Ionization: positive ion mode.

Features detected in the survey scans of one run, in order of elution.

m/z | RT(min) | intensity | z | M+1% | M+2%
792.994 | 4.09 | 6.8e4 | 2 | 153 | -
532.827 | 4.09 | 6.1e4 | - | - | -
536.327 | 4.09 | 6.0e4 | 3 | 122 | -
640.591 | 4.09 | 5.1e4 | - | - | -
795.723 | 4.09 | 5.0e4 | - | - | -
629.997 | 4.09 | 4.3e4 | - | - | -
532.010 | 4.09 | 4.3e4 | - | - | -
638.803 | 4.09 | 4.3e4 | - | - | -
795.969 | 4.09 | 3.9e4 | - | - | -
627.987 | 4.09 | 3.7e4 | - | - | -
640.969 | 4.09 | 3.6e4 | - | - | -
795.479 | 4.09 | 3.4e4 | - | - | -
641.369 | 4.09 | 3.2e4 | - | - | -
535.178 | 4.09 | 3.1e4 | - | - | -
633.366 | 4.09 | 2.7e4 | - | - | -
641.570 | 4.09 | 2.1e4 | - | - | -
788.989 | 4.09 | 2.1e4 | - | - | -
651.393 | 4.09 | 2.0e4 | - | - | -
636.562 | 4.09 | 2.0e4 | - | - | -
633.166 | 4.09 | 1.8e4 | - | - | -
797.210 | 4.09 | 1.7e4 | - | - | -
804.000 | 4.09 | 6.3e4 | 1 | 47 | 83
643.602 | 4.09 | 6.2e4 | - | - | -
542.018 | 4.09 | 5.8e4 | 3 | 95 | -
532.663 | 4.09 | 5.7e4 | 3 | 76 | -
543.341 | 4.09 | 5.1e4 | - | - | -
643.804 | 4.09 | 5.1e4 | - | - | -
644.594 | 4.09 | 4.7e4 | - | - | -
540.335 | 4.09 | 4.7e4 | - | - | -
537.154 | 4.09 | 4.6e4 | - | - | -
541.162 | 4.09 | 4.5e4 | - | - | -
533.658 | 4.09 | 4.5e4 | - | - | -
644.393 | 4.09 | 4.2e4 | - | - | -
806.976 | 4.09 | 4.1e4 | - | - | -
641.181 | 4.09 | 3.9e4 | - | - | -
539.344 | 4.09 | 3.6e4 | - | - | -
648.599 | 4.09 | 3.1e4 | - | - | -
546.840 | 4.09 | 3.0e4 | - | - | -
633.587 | 4.09 | 2.3e4 | - | - | -
652.977 | 4.09 | 2.1e4 | - | - | -
644.170 | 4.09 | 2.1e4 | - | - | -
544.661 | 4.10 | 6.8e4 | 1 | 38 | -
546.677 | 4.10 | 6.7e4 | - | - | -
649.396 | 4.10 | 5.5e4 | - | - | -
653.400 | 4.10 | 5.4e4 | - | - | -
652.605 | 4.10 | 5.3e4 | - | - | -
649.977 | 4.10 | 4.5e4 | - | - | -
539.515 | 4.10 | 4.5e4 | - | - | -
653.599 | 4.10 | 4.3e4 | 1 | 68 | -
540.994 | 4.10 | 4.3e4 | - | - | -
549.350 | 4.10 | 4.1e4 | 2 | 90 | -
636.788 | 4.10 | 4.0e4 | - | - | -
647.606 | 4.10 | 3.8e4 | - | - | -
650.176 | 4.10 | 3.1e4 | - | - | -
539.173 | 4.10 | 2.9e4 | - | - | -
538.157 | 4.10 | 2.9e4 | 2 | 65 | -
661.785 | 4.10 | 2.2e4 | - | - | -
535.332 | 4.10 | 2.2e4 | - | - | -
645.369 | 4.10 | 2.2e4 | - | - | -
555.316 | 4.10 | 1.9e4 | - | - | -
547.504 | 4.10 | 6.8e4 | - | - | -
558.177 | 4.10 | 6.7e4 | - | - | -
816.250 | 4.10 | 6.5e4 | 2 | 126 | -
662.205 | 4.10 | 5.8e4 | - | - | -
826.010 | 4.10 | 5.6e4 | - | - | -
552.167 | 4.10 | 5.5e4 | 2 | 43 | -
556.690 | 4.10 | 5.5e4 | - | - | -
551.998 | 4.10 | 5.4e4 | - | - | -
667.006 | 4.10 | 4.9e4 | - | - | -
817.734 | 4.10 | 4.6e4 | - | - | -
548.162 | 4.10 | 4.3e4 | - | - | -
817.987 | 4.10 | 3.9e4 | - | - | -
658.581 | 4.10 | 3.7e4 | - | - | -
651.195 | 4.10 | 3.4e4 | - | - | -
657.404 | 4.10 | 3.4e4 | - | - | -
658.982 | 4.10 | 3.2e4 | - | - | -
560.676 | 4.10 | 3.1e4 | - | - | -
642.194 | 4.10 | 3.0e4 | - | - | -
546.521 | 4.10 | 3.0e4 | 2 | 103 | -
660.784 | 4.10 | 2.7e4 | - | - | -
552.815 | 4.10 | 2.7e4 | - | - | -
658.384 | 4.10 | 2.3e4 | - | - | -
541.656 | 4.10 | 2.1e4 | - | - | -
548.815 | 4.10 | 1.8e4 | - | - | -
559.338 | 4.11 | 6.8e4 | 1 | 47 | -
554.674 | 4.11 | 6.8e4 | - | - | -
554.839 | 4.11 | 6.7e4 | - | - | -
547.336 | 4.11 | 6.4e4 | 3 | 110 | -
827.257 | 4.11 | 6.1e4 | 2 | 134 | -
661.213 | 4.11 | 5.6e4 | - | - | -
667.387 | 4.11 | 4.8e4 | - | - | -
667.789 | 4.11 | 4.3e4 | - | - | -
828.739 | 4.11 | 3.8e4 | - | - | -
828.494 | 4.11 | 3.2e4 | - | - | -
553.163 | 4.11 | 3.1e4 | - | - | -
669.387 | 4.11 | 2.8e4 | - | - | -
667.984 | 4.11 | 2.6e4 | - | - | -
831.482 | 4.11 | 2.4e4 | - | - | -
561.824 | 4.11 | 2.3e4 | - | - | -
670.589 | 4.11 | 2.1e4 | - | - | -
563.178 | 4.12 | 5.7e4 | - | - | -
837.020 | 4.12 | 5.6e4 | 2 | 161 | -
667.588 | 4.12 | 4.9e4 | - | - | -
562.527 | 4.12 | 4.8e4 | - | - | -
839.747 | 4.12 | 4.1e4 | - | - | -
674.021 | 4.12 | 4.1e4 | - | - | -
671.009 | 4.12 | 3.9e4 | - | - | -
567.326 | 4.12 | 3.1e4 | - | - | -
676.590 | 4.12 | 2.9e4 | - | - | -
562.822 | 4.12 | 2.4e4 | - | - | -
568.326 | 4.12 | 2.3e4 | - | - | -
678.193 | 4.12 | 2.1e4 | - | - | -
604.368 | 4.12 | 1.5e4 | - | - | -
564.685 | 4.12 | 6.9e4 | - | - | -
571.365 | 4.12 | 6.0e4 | - | - | -
568.532 | 4.12 | 5.6e4 | 2 | 107 | -
849.265 | 4.12 | 5.5e4 | 2 | 143 | -
573.681 | 4.12 | 5.5e4 | 3 | 129 | -
563.011 | 4.12 | 5.4e4 | - | - | -
573.843 | 4.12 | 4.9e4 | - | - | -
676.393 | 4.12 | 4.8e4 | 1 | 60 | -
848.023 | 4.12 | 4.7e4 | - | - | -
678.822 | 4.12 | 4.5e4 | - | - | -
582.688 | 4.12 | 4.4e4 | 2 | 100 | -
561.683 | 4.12 | 4.4e4 | 3 | 166 | -
567.674 | 4.12 | 4.1e4 | - | - | -
679.812 | 4.12 | 3.7e4 | - | - | -
265.163 | 4.12 | 3.3e4 | - | - | -
676.191 | 4.12 | 3.2e4 | - | - | -
577.333 | 4.12 | 3.1e4 | - | - | -
685.395 | 4.12 | 3.0e4 | - | - | -
679.594 | 4.12 | 2.9e4 | - | - | -
574.828 | 4.12 | 2.8e4 | - | - | -
680.395 | 4.12 | 2.0e4 | - | - | -
684.795 | 4.12 | 1.9e4 | - | - | -
860.523 | 4.13 | 6.7e4 | 2 | 63 | -
569.352 | 4.13 | 6.7e4 | 3 | 132 | -
580.855 | 4.13 | 6.6e4 | - | - | -
568.688 | 4.13 | 6.5e4 | 2 | 62 | -
701.236 | 4.13 | 6.4e4 | - | - | -
570.349 | 4.13 | 5.6e4 | - | - | -
860.275 | 4.13 | 4.8e4 | 2 | 125 | -
859.036 | 4.13 | 4.7e4 | 2 | 149 | -
590.191 | 4.13 | 4.6e4 | - | - | -
572.037 | 4.13 | 4.5e4 | - | - | -
685.198 | 4.13 | 4.4e4 | - | - | -
687.831 | 4.13 | 4.3e4 | - | - | -
583.836 | 4.13 | 3.8e4 | - | - | -
691.632 | 4.13 | 3.8e4 | - | - | -
571.179 | 4.13 | 3.5e4 | - | - | -
682.827 | 4.13 | 3.4e4 | - | - | -
584.835 | 4.13 | 3.2e4 | 2 | 97 | -
861.761 | 4.13 | 3.1e4 | - | - | -
861.509 | 4.13 | 2.4e4 | 2 | 108 | -
855.523 | 4.13 | 2.0e4 | - | - | -
689.396 | 4.13 | 2.0e4 | - | - | -
871.529 | 4.13 | 6.2e4 | 1 | 37 | -
699.637 | 4.13 | 5.7e4 | - | - | -
581.685 | 4.13 | 5.4e4 | - | - | -
871.284 | 4.13 | 5.1e4 | 2 | 105 | -
696.433 | 4.13 | 4.0e4 | - | - | -
697.424 | 4.13 | 3.9e4 | - | - | -
700.439 | 4.13 | 3.9e4 | - | - | -
575.184 | 4.13 | 3.8e4 | - | - | -
701.433 | 4.13 | 3.4e4 | - | - | -
872.772 | 4.13 | 3.2e4 | - | - | -
599.345 | 4.13 | 3.0e4 | - | - | -
581.835 | 4.13 | 2.6e4 | 2 | 116 | -
688.398 | 4.13 | 2.4e4 | - | - | -
883.775 | 4.13 | 2.2e4 | - | - | -
704.808 | 4.13 | 1.9e4 | - | - | -
584.360 | 4.14 | 6.3e4 | - | - | -
585.189 | 4.14 | 6.1e4 | - | - | -
593.373 | 4.14 | 5.9e4 | 2 | 118 | -
701.627 | 4.14 | 5.8e4 | - | - | -
882.535 | 4.14 | 5.7e4 | - | - | -
591.046 | 4.14 | 5.6e4 | - | - | -
588.522 | 4.14 | 4.8e4 | 3 | 118 | -
584.539 | 4.14 | 4.2e4 | - | - | -
577.860 | 4.14 | 4.0e4 | - | - | -
579.355 | 4.14 | 4.0e4 | - | - | -
221.138 | 4.14 | 3.9e4 | - | - | -
870.034 | 4.14 | 3.7e4 | 2 | 164 | -
705.234 | 4.14 | 3.7e4 | - | - | -
702.609 | 4.14 | 2.5e4 | - | - | -
309.194 | 4.14 | 2.3e4 | - | - | -
516.312 | 4.14 | 2.2e4 | - | - | -
708.443 | 4.14 | 6.6e4 | - | - | -
719.632 | 4.14 | 6.5e4 | - | - | -
710.044 | 4.14 | 6.4e4 | - | - | -
710.432 | 4.14 | 5.7e4 | - | - | -
882.791 | 4.14 | 5.6e4 | - | - | -
586.696 | 4.14 | 5.4e4 | - | - | -
714.040 | 4.14 | 4.6e4 | - | - | -
591.192 | 4.14 | 4.6e4 | - | - | -
592.529 | 4.14 | 3.9e4 | - | - | -
718.052 | 4.14 | 3.8e4 | - | - | -
593.188 | 4.14 | 3.6e4 | - | - | -
590.548 | 4.14 | 3.6e4 | - | - | -
881.044 | 4.14 | 3.6e4 | - | - | -
